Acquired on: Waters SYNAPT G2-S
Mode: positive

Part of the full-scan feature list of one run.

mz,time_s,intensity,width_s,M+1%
503.238,504,7.4e2,3,-
292.120,504,7.1e2,8,-
308.686,504,1.3e3,14,37
432.221,504,8.0e2,12,-
464.214,504,8.0e2,37,-
311.169,504,6.8e2,1,-
409.249,504,6.3e2,2,-
499.256,504,5.6e2,11,33
490.221,505,6.1e2,5,-
422.202,505,6.2e2,5,-
315.204,506,6.4e2,8,-
505.011,506,5.8e2,12,-
326.188,506,5.6e2,6,-
176.115,508,1.0e3,5,-
548.258,508,6.2e2,5,-
1193.996,508,8.0e2,5,-
464.218,508,6.6e2,5,-
465.227,508,5.6e2,2,-
449.221,509,1.3e3,9,29
389.027,509,5.7e2,5,-
221.161,510,7.7e2,2,-
449.213,510,6.6e2,7,-
191.625,510,5.8e2,5,-
310.185,510,5.6e2,4,-
125.099,510,9.0e2,5,-
270.689,510,1.2e3,4,35
558.278,510,1.0e3,23,-
239.125,510,8.7e2,8,-
1192.003,510,7.5e2,1,-
214.038,510,6.9e2,9,-
395.019,510,6.4e2,4,-
504.252,510,6.0e2,10,-
1195.996,511,6.4e2,8,-
716.011,511,5.8e2,1,-
445.220,511,6.3e2,1,-
603.021,511,1.1e3,12,-
1193.999,511,8.1e2,9,-
284.178,511,7.9e2,5,-
309.186,511,7.2e2,1,-
268.659,511,6.7e2,3,-
